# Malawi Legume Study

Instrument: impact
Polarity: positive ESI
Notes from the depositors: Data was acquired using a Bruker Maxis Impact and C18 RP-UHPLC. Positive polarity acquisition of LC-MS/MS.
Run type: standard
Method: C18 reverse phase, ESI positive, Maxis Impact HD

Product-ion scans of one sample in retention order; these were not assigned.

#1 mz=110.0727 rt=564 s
- 33-100%: 110.0704
- 8-33%: 97.0102
- 0-8%: 88.0070,106.0177

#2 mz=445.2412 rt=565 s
- 33-100%: 445.2347,443.3325
- 8-33%: 315.0991
- 0-8%: 333.1086,443.2676,226.9488,213.9839,331.9533,399.2375,196.9799,389.1804,197.1206,101.0740,195.0916,221.1192,228.0248,181.0873,311.0021,346.7005,126.1240,301.1045,399.1421

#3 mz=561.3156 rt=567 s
- 33-100%: 559.3800,559.5151
- 8-33%: 310.3163,90.9769,282.2757,515.3105,337.0902,512.2260,543.3681,173.0218,293.0987,547.4361,558.0671,258.0076,516.3257,177.0910,218.9182,340.9578,558.4515,226.9386,247.0940,249.1412

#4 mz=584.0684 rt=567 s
- 33-100%: 582.3672,584.0620
- 8-33%: 233.0250,581.2752,363.0237,445.1601,135.0017,263.9576,235.9654,337.1056,475.9831,582.2865,399.9372,494.0213,581.4629,216.9198,267.1536,137.0234,531.1165,581.3214,87.0488,207.9946

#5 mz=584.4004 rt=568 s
- 33-100%: 582.3741,582.8754,195.9713
- 8-33%: 368.9516,458.7965,226.9589,235.9623,337.0949,582.8259,88.0510,80.9438,301.0264,582.6150,582.7913,505.9494,186.8824,566.0755,87.0439,206.1443,417.1808,537.4990,558.0359

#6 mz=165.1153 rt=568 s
- 33-100%: 165.1118,124.0870
- 8-33%: 125.0798,148.0894,149.0847
- 0-8%: 107.0593,83.0623,157.0657,136.0902,84.0793

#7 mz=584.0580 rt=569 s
- 33-100%: 582.3724,584.0631
- 8-33%: 337.1096,263.9586,581.2388,321.9167,195.9684,339.1239,233.0252,529.4313,168.0038,368.9517,537.5446,581.2839,253.9423,361.9572,370.2273,415.8847,295.1969,450.9454
- 0-8%: 132.9846,310.3226

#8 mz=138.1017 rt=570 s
- 33-100%: 138.1028
- 0-8%: 96.0787,98.0661,82.0515,122.0613,121.0670,131.9580

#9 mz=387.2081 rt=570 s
- 33-100%: 385.2950,385.2553,385.2221,82.9440,385.1824,341.1940,141.0597,190.0256
- 8-33%: 193.0872,257.0946,214.0913,283.1536,151.0089,190.9943,341.1342,252.0372,242.8448,114.0916,168.0384,227.1565,277.8835,311.1838

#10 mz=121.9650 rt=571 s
- 33-100%: 121.9655
- 0-8%: 103.9577

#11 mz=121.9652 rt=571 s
- 33-100%: 121.9655
- 0-8%: 103.9571

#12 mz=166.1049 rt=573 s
- 33-100%: 124.0875
- 8-33%: 125.0835,148.0850,83.0592
- 0-8%: 151.0121,149.0834,107.0583,121.0750,123.0920,81.0430,151.0619,149.1030

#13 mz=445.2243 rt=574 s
- 33-100%: 443.3361
- 8-33%: 399.2399,226.9523,389.1771,443.2370,263.9604
- 0-8%: 400.2358,100.1129,311.0158,291.8784,132.9844,80.9501,177.0880,190.0261,193.0559,293.0619,442.2379,195.9678,313.1404,398.9626,129.9884,177.0278

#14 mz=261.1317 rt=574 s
- 33-100%: 261.1296
- 0-8%: 126.0304,239.0509,175.0750,199.0802,230.1083,120.9873,179.0038,194.0142,205.0827,179.0632,163.0811,174.0220,148.0852,90.9816

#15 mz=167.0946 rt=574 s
- 33-100%: 124.0864
- 8-33%: 125.0812,167.0979,149.0858
- 0-8%: 150.0673,84.0447,151.0141,84.0558,124.0580,82.0638

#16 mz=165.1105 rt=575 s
- 33-100%: 124.0863,165.1126
- 8-33%: 148.0864,125.0811,83.0602,149.0776
- 0-8%: 84.0464,106.0420,82.0261,122.0574,123.9888,133.0758,131.0621,124.0543,107.0645,120.9616

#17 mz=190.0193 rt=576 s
- 33-100%: 104.0072,87.9766,165.9949,172.0828
- 8-33%: 105.0050,151.1096,122.0888,120.0850,178.1752,149.0681,90.9799,173.0792,108.0555,162.0993,174.0777,130.0263,166.9828,147.0143,148.0838,144.9878,147.0936

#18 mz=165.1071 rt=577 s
- 33-100%: 124.0867
- 8-33%: 148.0834,125.0839,107.0552,123.0874
- 0-8%: 84.0441,85.0433,149.0920,147.0736,137.0837,83.0608,125.0555,97.0759,80.9467,124.9979,83.0474,123.0587,163.1048

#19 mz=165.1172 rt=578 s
- 33-100%: 124.0858,148.0873,125.0814
- 8-33%: 83.0613,107.0627,149.0687,123.0895
- 0-8%: 133.0643,147.0884,108.0658,149.0912,121.0998

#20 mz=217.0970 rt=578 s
- 33-100%: 80.9486
- 8-33%: 90.9727,191.9955,175.0805,178.1282,160.0920,192.9850,132.9653,161.0933,201.0678,182.0679,203.1244
- 0-8%: 147.0942,165.9738,173.0622,148.0894,174.1024

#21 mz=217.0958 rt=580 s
- 33-100%: 80.9485
- 8-33%: 148.0069,82.9417,159.0589,175.0995,134.0665,150.1022,125.0884,190.1275,199.1208,201.0692,165.0686,124.0865,202.1124,107.9681,199.1006,189.1118,177.1146,129.0878,133.9312,90.9609,156.1738

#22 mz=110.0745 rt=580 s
- 33-100%: 110.0716
- 8-33%: 106.0134,100.9493
- 0-8%: 88.0069,93.0448

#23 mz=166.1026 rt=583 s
- 33-100%: 124.0866
- 8-33%: 148.0853,125.0807
- 0-8%: 83.0605,107.0635,149.0798,85.0788

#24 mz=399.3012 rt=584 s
- 33-100%: 397.2903,397.1833
- 8-33%: 177.9834,274.0491,355.0638,133.9937,381.2880,267.1186,212.2148,272.9496,296.0547,162.9954,226.0085,270.2258,146.0719,153.0374,206.0333,301.1343,330.1616,155.9667,355.0342,379.4092

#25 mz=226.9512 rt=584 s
- 33-100%: 90.9771
- 8-33%: 158.9618
- 0-8%: 117.9786,170.0942,125.0659,205.0035,112.9504

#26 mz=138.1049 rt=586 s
- 33-100%: 138.1013
- 0-8%: 121.0756,96.0837,96.0676,93.0571,97.0780

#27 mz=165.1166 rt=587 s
- 33-100%: 124.0864
- 8-33%: 148.0826,125.0797,83.0599
- 0-8%: 149.0755,147.0653,84.0569,150.1003,126.0767,137.1077,121.9639,135.0507

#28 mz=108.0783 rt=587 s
- 33-100%: 98.9463,93.0544,80.9413,81.0478

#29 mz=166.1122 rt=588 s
- 33-100%: 124.0869
- 8-33%: 125.0830,148.0843
- 0-8%: 83.0623,149.0853,107.0569

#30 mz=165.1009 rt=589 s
- 33-100%: 124.0866
- 8-33%: 148.0872,83.0599,125.0811
- 0-8%: 123.0950,107.0597,149.0732,123.0712,121.1020,123.9639

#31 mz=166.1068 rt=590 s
- 33-100%: 124.0865
- 8-33%: 125.0849
- 0-8%: 148.0855,107.0634,83.0641,84.0444,125.0655,82.9395,125.1094,149.0752,153.1177,127.0884,96.1077,147.0561

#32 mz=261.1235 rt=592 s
- 33-100%: 126.0285,90.9752,160.0837,259.1225
- 8-33%: 125.0473,192.0914,200.1128,192.0234,176.0941,205.0291,138.1361,226.1086,158.9611,175.0347,207.0562,243.1205,173.1080,175.1356,134.0972,172.1147,202.0257

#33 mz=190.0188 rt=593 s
- 33-100%: 104.0085,87.9777
- 8-33%: 165.9869,124.9603,105.0026,107.0614,122.0189,148.0868,117.0611,123.0133,135.0939,160.0863,172.0692,145.0741,161.0558,121.9627,149.0947,147.9239
- 0-8%: 147.0125,175.9772

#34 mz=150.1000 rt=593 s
- 33-100%: 150.1022
- 8-33%: 91.0523,133.0726
- 0-8%: 110.0647,122.0810,80.9477,83.0611,98.0687,81.0466,105.0296,123.9622,124.0840

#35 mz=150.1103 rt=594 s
- 33-100%: 80.9498,110.0576,124.9626,90.9771,89.0608,134.0565,124.0720,123.9621,82.0668,107.0510,123.0797,110.0824,91.0539,108.0672
- 8-33%: 111.0549,133.0739,106.0404

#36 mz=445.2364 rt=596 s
- 33-100%: 445.2371,443.3352
- 0-8%: 389.1699,263.9532,399.2341,331.9380,259.0355,333.1074,443.2199,195.9694,179.0641,391.2075,99.0784,103.0153,207.0954,221.8916,239.9583,255.1289,165.0509,403.2420,170.9576,231.0385

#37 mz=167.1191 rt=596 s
- 33-100%: 124.0862
- 8-33%: 125.0861,84.0437,149.0821
- 0-8%: 150.0859,150.0653,107.0605,108.0414

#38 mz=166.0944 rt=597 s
- 33-100%: 124.0870
- 8-33%: 125.0826,148.0872,83.0587
- 0-8%: 107.0586,84.0442,149.0858

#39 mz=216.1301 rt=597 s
- 33-100%: 80.9480,90.9767
- 8-33%: 130.9581,147.0053,133.0630,157.0085,171.0915,160.0876,194.0179,175.0866,177.1146,191.0206,198.0741,199.0985,80.9313,157.0732,186.1062,136.0986,171.9957

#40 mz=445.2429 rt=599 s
- 33-100%: 445.2363
- 8-33%: 443.3296,443.2225,399.2347
- 0-8%: 389.1712,226.9509,333.1052,343.1652,263.9491,189.0168,310.9348,275.1137,154.9688,345.1774,168.9928,331.9490,179.0606,216.0011,218.9152,375.0263,375.0980,380.0370

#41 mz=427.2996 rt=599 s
- 33-100%: 427.3010
- 8-33%: 226.9519,425.2108,158.9644,425.1631,100.1184,162.9947
- 0-8%: 314.1761,260.0580,328.2647,382.3494,258.9549,289.0563,253.1482,353.1427,101.0712,105.0050,223.0830,235.0628,89.0578,237.1096,247.0491

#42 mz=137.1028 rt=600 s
- 33-100%: 137.1056
- 0-8%: 109.0723,122.0836,96.0700,110.0818,131.9633

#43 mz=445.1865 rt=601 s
- 33-100%: 443.3287
- 8-33%: 389.1682,443.2525,179.0664,445.1891,195.9673,306.9706,371.1539,303.1416,331.9274,357.1801,402.0446,394.0156,349.1918,241.0431,337.1066,235.0965,333.0601,442.3599,343.1692,389.0044,270.8944

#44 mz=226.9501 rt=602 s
- 33-100%: 90.9765,158.9639
- 0-8%: 204.0210,170.9795,108.9865

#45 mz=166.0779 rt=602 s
- 33-100%: 124.0863
- 8-33%: 125.0795,148.0871
- 0-8%: 83.0613,128.0158,151.0085,138.0900

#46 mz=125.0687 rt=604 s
- 33-100%: 83.0604

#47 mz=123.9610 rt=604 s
- 33-100%: 123.9637
- 0-8%: 83.0606

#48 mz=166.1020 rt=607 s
- 33-100%: 124.0860
- 8-33%: 125.0810,148.0858
- 0-8%: 149.0868,83.0603,84.0476

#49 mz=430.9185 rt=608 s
- 33-100%: 226.9520,429.2853,90.9782
- 8-33%: 158.9648,365.1244,226.9204,91.9824,101.0715,265.7519
- 0-8%: 120.0741,134.9987,296.9130,310.9174,326.8747,428.3185,158.9243,295.8808,366.1394,162.9817,229.0823,318.8742,179.0664

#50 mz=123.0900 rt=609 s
- 33-100%: 123.0916
- 8-33%: 83.0592
- 0-8%: 100.9465,107.0596,82.9365,112.8553,80.0524,80.9401,98.9419,82.0667,103.9585,120.0823,108.9423

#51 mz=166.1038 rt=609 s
- 33-100%: 124.0874
- 8-33%: 125.0801,83.0607
- 0-8%: 149.0826,148.0856,107.0592,150.0982,94.0722

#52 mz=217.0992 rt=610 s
- 33-100%: 90.9776,80.9487
- 8-33%: 184.0824,175.1145,116.1116,82.9374,148.9333,123.0848,134.0757,149.0699,175.0774,148.0052,132.9804,193.0078

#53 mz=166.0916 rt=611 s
- 33-100%: 124.0864
- 8-33%: 148.0847,125.0826,149.0820
- 0-8%: 96.0699,83.0617,84.0445

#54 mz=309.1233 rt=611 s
- 33-100%: 307.1547,307.1932,268.0617,226.1319,229.0213,293.1529,240.9451
- 8-33%: 90.9742,76.9933,185.0849,291.1674,270.1482,242.0982,263.9596,123.0388,213.9704,307.1167,137.0562,243.0097,147.0141,158.9675,231.0090

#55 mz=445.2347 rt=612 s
- 33-100%: 445.2357,443.3355
- 0-8%: 179.0667,195.9713,331.9388,263.9530,400.2306,315.0817,389.1774,226.9497,333.1120,127.0885,400.0469,443.2507,90.9774,123.0366,213.9819,239.0833,309.9616,176.0699,311.0103,85.1010

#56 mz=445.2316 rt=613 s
- 33-100%: 445.2359
- 8-33%: 443.3353,331.9415,399.2324
- 0-8%: 389.1715,443.2161,315.0901,90.9806,259.0333,337.0978,390.1773,442.3182,276.9588,223.2140,289.1793,336.0727,191.0648,251.8723,101.0676,203.0045,307.1756,310.9111

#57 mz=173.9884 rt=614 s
- 33-100%: 173.9881,135.0878,163.9820
- 8-33%: 134.0655,146.0702,102.0632,153.9832,159.0903,158.0813,107.9684

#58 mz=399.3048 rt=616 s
- 33-100%: 399.3079
- 0-8%: 226.9460,397.1838,397.2897,337.1020,129.9205,172.9827,265.1122,165.0121,289.1791,101.0714,175.0965,221.0849,201.1091,275.0366,145.0206,159.0873,185.9547,190.0127,225.0719,267.1209,293.8958

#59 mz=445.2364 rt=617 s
- 33-100%: 445.2373,443.3330
- 8-33%: 331.9444
- 0-8%: 389.1651,179.0662,226.9459,195.9753,334.1718,259.0363,307.1398,333.0764,337.1122,379.1888,263.9528,273.0076,276.0331,310.9867,376.7999,144.1112,390.1607,132.9913,147.0125

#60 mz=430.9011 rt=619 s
- 33-100%: 226.9501,429.2754,90.9770
- 8-33%: 158.9627,429.3135,429.1823
- 0-8%: 365.1347,158.9413,227.9548,428.3198,229.0479,334.2072,373.2108,228.9585,361.0054,227.0269,429.2188,263.9622,298.0851,383.1920,189.9944,218.0048

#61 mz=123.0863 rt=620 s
- 33-100%: 83.0605
- 8-33%: 105.9538,92.1290,107.0563,83.0368,83.0871,116.9504,106.9574

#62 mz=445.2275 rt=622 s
- 33-100%: 445.2320,443.3333
- 8-33%: 443.2965,331.9405
- 0-8%: 179.0628,333.1070,389.1767,226.9493,399.2212,263.9590,195.9760,101.0671,213.9823,90.9778,443.2215,315.0998,311.0506,233.0300,154.9662,83.0590,231.0501,371.1644

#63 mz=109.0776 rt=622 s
- 33-100%: 109.0758
- 0-8%: 88.0052,82.0673,91.0557,80.9406,98.9517
